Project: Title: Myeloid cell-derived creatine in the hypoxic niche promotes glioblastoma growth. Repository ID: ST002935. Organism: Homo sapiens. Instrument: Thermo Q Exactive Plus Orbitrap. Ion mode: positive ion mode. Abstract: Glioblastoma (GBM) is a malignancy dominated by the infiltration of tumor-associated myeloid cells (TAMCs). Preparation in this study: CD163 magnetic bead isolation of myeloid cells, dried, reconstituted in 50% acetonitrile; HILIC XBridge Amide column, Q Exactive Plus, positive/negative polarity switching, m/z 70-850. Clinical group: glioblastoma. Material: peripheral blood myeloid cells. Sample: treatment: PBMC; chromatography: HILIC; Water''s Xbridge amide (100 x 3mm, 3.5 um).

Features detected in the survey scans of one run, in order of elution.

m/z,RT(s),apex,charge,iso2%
95.0619,953,1.1e4,-,-
226.1801,955,1.4e4,-,-
445.3350,955,1.3e4,-,-
354.8105,955,1.3e4,-,-
104.1069,957,5.2e4,-,-
89.0708,957,2.5e4,-,-
358.0296,957,1.7e4,-,-
356.8577,957,1.6e4,-,-
230.1498,957,1.3e4,-,-
128.9534,959,1.3e5,-,-
180.9038,959,1.2e5,-,-
146.0189,959,8.1e4,-,-
164.9299,959,7.0e4,-,-
186.9952,959,4.8e4,-,-
62.9819,959,3.7e4,-,-
167.0484,959,3.4e4,-,-
106.9715,959,3.1e4,-,-
336.8392,959,2.2e4,-,-
147.9980,959,1.9e4,-,-
150.1124,959,1.8e4,-,-
151.0615,959,1.5e4,-,-
218.8597,959,1.4e4,-,-
176.1392,959,1.4e4,-,-
83.0647,959,1.4e4,-,-
204.0865,959,1.4e4,-,-
414.3207,959,1.4e4,-,-
148.1717,959,1.1e4,-,-
137.9483,961,1.8e4,-,-
134.0712,961,1.6e4,-,-
130.1056,961,1.4e4,-,-
194.1287,961,1.4e4,-,-
744.3993,963,4.2e4,3,-
259.0602,963,1.8e4,-,-
132.0848,963,1.4e4,-,-
77.0709,965,7.8e4,-,-
229.1988,965,1.7e4,-,-
525.0293,965,1.4e4,-,-
405.2095,965,1.4e4,-,-
140.0706,967,1.8e4,-,-
132.1068,967,1.7e4,-,-
162.0760,967,1.5e4,-,-
297.9163,967,1.5e4,-,-
158.0964,967,1.4e4,-,-
134.1061,967,1.4e4,-,-
640.4610,967,1.2e4,-,-
837.0978,969,3.2e4,3,-
717.8628,971,1.1e5,-,-
214.8360,971,1.9e4,-,-
161.0920,971,1.8e4,-,-
226.0735,971,1.4e4,-,-
245.0424,971,1.4e4,-,-
717.6125,973,7.6e4,2,-
316.8365,973,2.5e4,-,-
301.1868,973,2.1e4,-,-
290.2688,973,1.8e4,-,-
328.1964,973,1.7e4,-,-
123.9715,973,1.5e4,-,-
314.2797,973,1.2e4,-,-
245.2464,975,2.8e4,-,-
89.0708,975,2.7e4,-,-
146.1711,975,2.3e4,-,-
153.0658,975,2.2e4,-,-
433.2832,975,2.0e4,-,-
248.1855,975,2.0e4,-,-
288.2535,975,1.7e4,-,-
164.0818,975,1.6e4,-,-
200.1111,975,1.5e4,-,-
297.9997,975,1.3e4,-,-
258.2304,975,1.1e4,-,-
344.3154,975,1.1e4,-,-
258.2791,975,1.1e4,-,-
296.3057,977,2.6e4,-,-
477.3093,977,1.6e4,-,-
166.0545,977,1.3e4,-,-
372.3465,979,1.4e4,-,-
178.9248,979,1.1e4,-,-
100.0392,981,1.7e4,-,-
126.0913,981,1.7e4,-,-
204.0867,981,1.3e4,-,-
332.8392,983,1.9e4,-,-
96.9277,983,1.2e4,-,-
163.0865,983,1.2e4,-,-
155.0702,983,1.0e4,-,-
301.2595,985,2.0e4,-,-
200.2372,985,1.4e4,-,-
180.1017,985,1.4e4,-,-
368.7872,987,2.3e4,-,-
171.0764,987,1.9e4,-,-
79.0416,987,1.2e4,-,-
180.1129,987,1.1e4,-,-
146.0599,987,1.1e4,-,-
314.2688,987,1.0e4,-,-
174.8959,989,2.9e5,-,-
196.8778,989,1.8e5,-,-
190.1073,989,1.9e4,-,-
132.1071,989,1.7e4,-,-
332.8848,989,1.6e4,-,-
263.0278,989,1.4e4,-,-
264.2168,989,1.3e4,-,-
130.0974,989,1.3e4,-,-
